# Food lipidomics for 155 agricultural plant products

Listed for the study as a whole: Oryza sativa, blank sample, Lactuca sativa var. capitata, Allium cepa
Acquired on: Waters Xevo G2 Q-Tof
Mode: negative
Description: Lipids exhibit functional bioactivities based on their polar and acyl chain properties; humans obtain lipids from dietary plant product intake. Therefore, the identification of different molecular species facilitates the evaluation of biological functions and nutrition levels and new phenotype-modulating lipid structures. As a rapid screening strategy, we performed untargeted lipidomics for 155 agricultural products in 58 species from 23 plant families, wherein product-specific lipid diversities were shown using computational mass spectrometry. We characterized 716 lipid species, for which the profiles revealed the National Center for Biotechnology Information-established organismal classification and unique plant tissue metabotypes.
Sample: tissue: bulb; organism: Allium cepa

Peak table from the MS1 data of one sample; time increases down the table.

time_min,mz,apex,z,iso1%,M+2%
0.06,320.7187,5.1e2,-,-,-
0.06,276.7382,2.6e2,-,-,-
0.06,106.0412,2.4e2,-,-,-
0.06,144.8851,2.0e2,-,-,-
0.06,261.8976,2.0e2,-,-,-
0.07,257.8208,1.8e2,-,-,-
0.07,252.9943,3.8e2,-,-,-
0.08,255.8230,3.0e2,-,-,-
0.08,303.9369,3.2e2,-,-,-
0.08,263.8922,2.9e2,-,-,-
0.09,211.9473,2.6e2,-,-,-
0.09,199.8060,2.2e2,-,-,-
0.09,148.0547,1.8e2,-,-,-
0.10,261.8951,3.2e2,-,-,-
0.11,669.4435,2.8e2,-,-,-
0.11,102.9460,2.1e2,-,-,-
0.11,178.9770,4.2e2,-,-,-
0.11,125.8754,3.1e2,-,-,-
0.11,341.9122,2.4e2,-,-,-
0.11,106.0441,2.0e2,-,-,-
0.12,276.7346,6.7e2,-,-,-
0.12,341.0532,2.2e2,-,-,-
0.12,303.9394,2.1e2,-,-,-
0.13,141.8689,4.5e2,-,-,-
0.13,137.0084,3.9e2,-,-,-
0.13,127.8682,2.8e2,-,-,-
0.14,123.0578,1.8e2,-,-,-
0.14,164.8361,2.5e2,-,-,-
0.14,125.8715,2.2e2,-,-,-
0.14,318.7226,2.2e2,-,-,-
0.14,322.7115,6.5e2,-,-,-
0.14,162.8393,5.5e2,-,-,-
0.14,197.8078,4.8e2,-,-,-
0.15,160.8435,4.4e2,-,-,-
0.15,189.8590,1.9e2,-,-,-
0.15,259.8120,1.8e2,-,-,-
0.16,142.8830,2.2e2,-,-,-
0.16,206.9777,2.7e2,-,-,-
0.17,197.8114,3.6e2,-,-,-
0.17,324.7097,3.3e2,-,-,-
0.17,187.8616,3.3e2,-,-,-
0.18,146.9387,1.8e2,-,-,-
0.18,132.8668,4.8e2,-,-,-
0.18,214.8801,1.9e2,-,-,-
0.19,261.8967,3.2e2,-,-,-
0.19,669.4309,3.1e2,-,-,-
0.19,178.9807,3.2e2,-,-,-
0.19,195.8137,2.9e2,-,-,-
0.19,125.8753,2.1e2,-,-,-
0.19,303.9372,3.7e2,-,-,-
0.19,182.9494,2.0e2,-,-,-
0.20,144.8806,3.8e2,-,-,-
0.20,142.8875,1.8e2,-,-,-
0.20,180.8423,6.4e2,-,-,-
0.20,199.8037,5.1e2,-,-,-
0.20,137.0101,2.6e2,-,-,-
0.21,180.9266,5.8e2,-,-,-
0.22,341.0454,4.3e2,-,-,-
0.22,132.8687,3.8e2,-,-,-
0.22,669.4614,3.2e2,-,-,-
0.22,252.9976,3.6e2,-,-,-
0.22,182.9219,3.4e2,-,-,-
0.26,128.0349,6.7e2,-,-,-
0.26,149.0468,6.2e2,-,-,-
0.26,609.1520,4.0e2,-,-,-
0.26,640.1519,2.7e2,-,-,-
0.26,691.4268,2.4e2,-,-,-
0.29,105.0024,4.9e2,-,-,-
0.29,551.0840,4.1e2,-,-,-
0.33,501.0640,5.5e2,-,-,-
0.35,158.9755,4.4e2,-,-,-
0.36,561.0540,5.1e2,-,-,-
0.37,129.0398,3.5e2,-,-,-
0.37,591.1219,2.5e2,-,-,-
0.39,163.9278,4.0e2,-,-,-
0.39,563.0107,2.9e2,-,-,-
0.39,162.9815,2.6e2,-,-,-
0.39,120.9788,4.8e2,-,-,-
0.40,134.8674,5.3e2,-,-,-
0.40,136.8631,3.7e2,-,-,-
0.40,299.0050,2.8e2,-,-,-
0.40,144.8834,2.6e2,-,-,-
0.40,197.8900,5.5e2,-,-,-
0.40,336.8591,5.4e2,-,-,-
0.40,302.8821,5.3e2,-,-,-
0.40,134.9884,3.0e2,-,-,-
0.40,385.0570,2.5e2,-,-,-
0.40,229.7692,1.9e2,-,-,-
0.40,129.8702,1.8e2,-,-,-
0.41,128.0270,4.0e2,-,-,-
0.41,322.9847,3.6e2,-,-,-
0.41,145.9304,2.8e2,-,-,-
0.42,180.9730,1.9e2,-,-,-
0.43,239.9024,5.7e2,-,-,-
0.43,182.9228,5.7e2,-,-,-
0.43,141.8694,5.3e2,-,-,-
0.43,163.0055,4.5e2,-,-,-
0.43,129.0375,3.0e2,-,-,-
0.44,170.8715,5.9e2,-,-,-
0.44,385.0615,2.7e2,-,-,-
0.44,306.8815,2.0e2,-,-,-
0.44,669.4456,1.9e2,-,-,-
0.44,132.8696,5.5e2,-,-,-
0.44,477.1028,4.5e2,-,-,-
0.44,256.9550,4.5e2,-,-,-
0.46,162.0087,6.5e2,-,-,-
0.46,162.8410,4.4e2,-,-,-
0.47,182.9559,3.0e2,-,-,-
0.47,322.7169,3.3e2,-,-,-
0.47,295.0421,3.3e2,-,-,-
0.47,362.9767,2.9e2,-,-,-
0.47,385.0652,2.6e2,-,-,-
0.47,164.8344,2.1e2,-,-,-
0.48,304.8852,5.1e2,-,-,-
0.49,127.8710,2.0e2,-,-,-
0.50,109.0405,6.4e2,-,-,-
0.50,132.8649,5.3e2,-,-,-
0.50,563.0152,3.2e2,-,-,-
0.50,164.8376,2.7e2,-,-,-
0.51,197.8094,5.2e2,-,-,-
0.51,100.9337,3.6e2,-,-,-
0.51,174.9619,2.4e2,-,-,-
0.51,223.8399,4.0e2,-,-,-
0.51,304.8891,3.8e2,-,-,-
0.51,189.8605,2.8e2,-,-,-
0.52,305.9383,3.5e2,-,-,-
0.52,187.8592,2.3e2,-,-,-
0.52,257.8192,3.6e2,-,-,-
0.52,261.8903,3.3e2,-,-,-
0.52,429.0959,3.1e2,-,-,-
0.52,322.7147,3.9e2,-,-,-
0.53,160.8443,4.2e2,-,-,-
0.53,320.7124,2.8e2,-,-,-
0.53,255.8215,5.3e2,-,-,-
0.54,303.9384,3.2e2,-,-,-
0.54,144.8817,2.6e2,-,-,-
0.54,195.8111,5.6e2,-,-,-
0.54,162.8416,4.6e2,-,-,-
0.54,160.8414,4.5e2,-,-,-
0.55,161.0096,3.9e2,-,-,-
0.55,106.0410,2.0e2,-,-,-
0.55,100.9335,4.8e2,-,-,-
0.55,464.1032,3.8e2,-,-,-
0.55,158.9913,1.9e2,-,-,-
0.56,132.8683,2.6e2,-,-,-
0.56,261.8941,5.0e2,-,-,-
0.56,255.8251,4.7e2,-,-,-
0.56,253.0010,4.6e2,-,-,-
0.56,178.9808,3.5e2,-,-,-
0.56,199.8078,3.0e2,-,-,-
0.57,320.7194,3.8e2,-,-,-
0.57,315.0534,3.4e2,-,-,-
0.57,669.4463,2.7e2,-,-,-
0.57,134.8655,4.9e2,-,-,-
0.57,341.9120,1.8e2,-,-,-
0.58,178.9753,4.1e2,-,-,-
0.58,158.9788,2.8e2,-,-,-
0.58,252.9963,2.6e2,-,-,-
0.58,187.8580,2.6e2,-,-,-
0.58,671.4706,1.9e2,-,-,-
0.58,305.9376,3.8e2,-,-,-
0.58,322.7155,3.0e2,-,-,-
0.59,263.8909,2.2e2,-,-,-
0.59,109.0397,6.4e2,-,-,-
0.59,123.0548,3.1e2,-,-,-
0.60,255.8272,5.4e2,-,-,-
0.60,239.0655,3.8e2,-,-,-
0.60,256.9553,5.6e2,-,-,-
0.60,178.9780,3.8e2,-,-,-
0.61,320.7113,4.4e2,-,-,-
0.61,137.0096,3.6e2,-,-,-
0.62,464.0916,2.6e2,-,-,-
0.62,261.8915,2.9e2,-,-,-
0.62,297.8679,2.4e2,-,-,-
0.62,341.0391,1.9e2,-,-,-
0.63,132.8670,2.4e2,-,-,-
0.63,305.9327,2.0e2,-,-,-
0.63,256.9529,2.7e2,-,-,-
0.64,162.8422,3.8e2,-,-,-
0.64,252.9995,3.3e2,-,-,-
0.64,299.8728,2.4e2,-,-,-
0.65,197.8046,2.9e2,-,-,-
0.65,174.9592,2.4e2,-,-,-
0.65,141.8663,5.8e2,-,-,-
0.65,259.8162,3.8e2,-,-,-
0.66,293.1803,5.6e2,-,-,-
0.66,160.8426,4.8e2,-,-,-
0.66,225.0095,4.5e2,-,-,-
0.66,320.7153,4.4e2,-,-,-
0.66,223.8389,2.9e2,-,-,-
0.66,106.0429,2.2e2,-,-,-
0.66,162.9817,4.6e2,-,-,-
0.66,136.8629,4.2e2,-,-,-
0.67,255.8202,4.5e2,-,-,-
0.67,299.8697,2.6e2,-,-,-
0.68,295.0433,3.4e2,-,-,-
0.69,195.8109,4.8e2,-,-,-
0.69,279.8565,4.7e2,-,-,-
0.69,257.8165,4.6e2,-,-,-
0.69,322.7140,4.2e2,-,-,-
